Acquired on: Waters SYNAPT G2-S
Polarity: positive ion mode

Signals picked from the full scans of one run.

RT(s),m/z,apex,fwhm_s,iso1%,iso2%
698,643.262,5.9e2,6,-,-
698,517.168,5.8e2,5,-,-
698,524.219,6.5e2,4,-,-
698,701.303,5.2e2,2,-,-
698,533.237,4.2e2,9,-,-
698,374.136,5.9e2,2,-,-
698,462.188,5.8e2,4,-,-
698,981.259,5.4e2,9,-,-
699,152.069,7.8e2,9,-,-
699,450.169,4.6e2,4,-,-
699,576.262,4.4e2,9,-,-
699,225.120,4.3e2,10,-,-
699,746.345,4.2e2,1,-,-
699,341.177,5.2e2,10,-,-
699,324.151,4.8e2,2,-,-
699,908.236,6.6e2,2,-,-
699,505.227,5.4e2,15,-,-
699,631.266,4.8e2,4,-,-
700,486.182,7.3e2,5,-,-
700,439.213,5.9e2,7,-,-
700,156.960,5.7e2,10,-,-
700,378.163,5.1e2,5,-,-
700,554.283,4.7e2,13,-,-
700,303.085,5.0e2,3,-,-
701,559.241,7.4e2,1,-,-
701,515.208,6.9e2,8,-,-
701,648.280,6.4e2,15,-,-
701,510.249,4.3e2,2,-,-
701,200.089,4.2e2,7,-,-
701,480.212,5.4e2,9,-,-
701,702.302,4.8e2,7,-,-
701,453.185,4.8e2,1,-,-
702,180.100,6.5e2,4,-,-
702,909.240,5.2e2,13,-,-
702,630.264,7.6e2,5,-,-
702,329.101,8.1e2,11,-,-
702,533.240,6.6e2,4,-,-
702,557.216,6.4e2,4,-,-
702,374.137,4.8e2,3,-,-
702,523.230,4.3e2,5,-,-
703,351.149,5.7e2,9,-,-
703,621.281,5.1e2,6,-,-
703,400.136,7.8e2,3,-,-
703,485.197,5.3e2,13,-,-
703,838.427,4.2e2,5,-,-
704,324.151,4.4e2,8,-,-
704,746.343,7.2e2,4,-,-
704,588.201,6.2e2,4,-,-
704,268.297,5.4e2,3,-,-
704,595.255,5.4e2,4,-,-
704,462.183,7.7e2,16,-,-
704,714.297,4.7e2,7,-,-
704,622.284,4.2e2,2,-,-
705,309.004,6.9e2,2,-,-
705,378.160,4.8e2,15,-,-
705,242.280,4.8e2,5,-,-
705,503.210,5.4e2,3,-,-
705,564.258,5.4e2,2,-,-
705,236.088,4.7e2,3,-,-
705,452.198,4.7e2,9,-,-
705,295.124,7.2e2,7,-,-
705,156.960,5.4e2,5,-,-
705,453.182,5.1e2,4,-,-
705,615.200,4.4e2,11,-,-
705,280.114,7.3e2,11,-,-
705,435.176,6.9e2,3,-,-
705,462.202,6.4e2,5,-,-
705,507.209,4.4e2,6,-,-
706,416.148,6.5e2,7,-,-
706,489.203,5.7e2,2,-,-
706,471.171,5.3e2,5,-,-
706,908.244,8.4e2,6,-,-
706,444.177,5.5e2,1,-,-
706,510.249,5.4e2,3,-,-
706,631.273,4.2e2,8,-,-
706,433.177,4.4e2,3,-,-
706,397.136,5.1e2,16,-,-
706,560.221,4.3e2,8,-,-
706,304.078,4.2e2,6,-,-
707,981.255,6.6e2,1,-,-
707,524.215,5.6e2,4,-,-
707,485.202,5.3e2,3,-,-
707,415.166,4.3e2,7,-,-
707,536.157,4.3e2,4,-,-
707,907.242,8.8e2,7,-,-
707,444.171,7.5e2,3,-,-
707,643.265,5.8e2,6,51,-
707,576.262,4.7e2,7,-,-
707,275.090,4.7e2,5,-,-
707,761.211,4.5e2,4,-,-
707,432.175,8.4e2,2,-,-
707,170.975,5.8e2,8,-,-
707,643.255,4.3e2,1,-,-
707,621.284,4.2e2,5,-,-
707,359.118,7.0e2,11,-,-
707,338.159,4.5e2,3,-,-
707,361.139,4.2e2,4,-,-
708,517.164,8.6e2,3,51,-
708,375.092,7.8e2,3,-,-
708,603.276,6.3e2,2,-,-
708,528.189,5.3e2,5,-,-
708,434.191,4.8e2,4,-,-
708,246.075,4.3e2,2,-,-
708,489.196,7.3e2,2,26,-
708,307.124,6.8e2,6,-,-
708,544.164,5.3e2,5,-,-
708,399.352,4.5e2,5,-,-
708,352.210,4.2e2,3,-,-
708,466.220,7.8e2,2,-,-
708,409.178,6.8e2,3,-,-
708,206.992,5.7e2,6,-,-
708,324.138,4.4e2,3,-,-
708,581.285,4.8e2,1,-,-
709,537.259,7.0e2,7,-,-
709,432.169,5.7e2,2,-,-
709,241.269,5.8e2,2,-,-
709,286.306,5.4e2,5,-,-
709,444.168,4.4e2,3,-,-
709,183.082,5.1e2,4,-,-
709,412.213,4.4e2,8,-,-
709,254.115,4.2e2,2,-,-
710,258.276,7.8e2,2,-,-
711,617.041,7.9e2,4,-,-
711,409.174,5.2e2,6,-,-
713,111.090,4.6e2,4,-,-
713,982.257,4.2e2,9,85,-
713,347.127,5.5e2,6,-,-
713,396.192,5.2e2,6,-,-
713,762.202,4.5e2,5,-,-
713,409.179,7.2e2,2,-,-
713,906.250,7.3e2,5,84,-
713,230.244,4.2e2,37,-,-
714,685.198,5.9e2,6,-,-
714,544.163,4.7e2,2,-,-
714,596.192,4.3e2,4,-,-
715,324.152,5.4e2,3,-,-
715,452.200,4.4e2,10,-,-
715,631.266,4.3e2,4,-,-
715,674.305,7.8e2,4,-,-
715,980.264,4.5e2,7,-,-
715,474.182,4.3e2,14,-,-
716,577.240,8.0e2,5,-,-
716,835.221,5.0e2,7,69,-
716,418.145,4.7e2,2,-,-
716,906.243,8.3e2,14,-,-
716,610.175,7.2e2,4,-,-
716,908.246,6.5e2,6,-,-
716,643.256,5.4e2,2,-,-
716,275.091,5.2e2,7,-,-
716,659.235,5.0e2,6,-,-
716,236.088,4.9e2,2,-,-
716,258.277,4.5e2,2,-,-
716,280.092,7.0e2,3,-,-
716,524.217,4.8e2,13,-,-
716,467.228,4.4e2,2,-,-
716,93.000,4.2e2,3,-,-
717,270.141,5.3e2,16,-,-
717,752.232,4.3e2,2,-,-
717,560.234,5.8e2,3,-,-
717,485.197,4.9e2,2,-,-
717,303.103,4.8e2,3,-,-
717,279.129,4.6e2,2,-,-
717,630.270,7.4e2,5,-,-
717,163.040,4.9e2,13,-,-
717,304.081,4.5e2,9,-,-
717,439.211,4.5e2,8,-,-
717,462.181,7.1e2,5,-,-
717,486.181,6.3e2,2,-,-
718,643.262,7.3e2,9,-,-
718,471.175,5.3e2,4,-,-
718,361.136,4.6e2,17,-,-
718,364.136,5.0e2,4,-,-
718,359.114,4.8e2,2,-,-
718,309.003,4.6e2,6,-,-
719,686.191,7.7e2,10,-,-
719,556.231,6.0e2,3,-,-
719,701.306,6.0e2,4,-,-
719,453.183,5.6e2,2,-,-
719,242.281,7.0e2,6,-,-
719,268.295,6.1e2,4,-,-
719,545.214,5.1e2,3,-,-
719,400.140,4.5e2,3,-,-
719,434.188,4.8e2,2,-,-
719,452.196,4.4e2,3,-,-
719,324.147,8.2e2,13,-,-
720,908.249,6.1e2,4,-,-
720,981.264,4.7e2,9,-,-
720,518.169,4.3e2,8,-,-
720,488.194,8.8e2,3,-,-
721,701.299,6.0e2,2,-,-
721,560.219,4.3e2,6,-,-
721,615.196,5.5e2,2,-,-
721,431.157,4.4e2,7,-,-
721,473.128,4.2e2,3,-,-
721,275.089,5.2e2,2,-,-
721,599.231,4.6e2,3,-,-
721,388.385,4.9e2,3,-,-
722,533.238,5.1e2,1,-,-
722,434.191,5.1e2,2,-,-
722,907.245,7.3e2,9,-,-
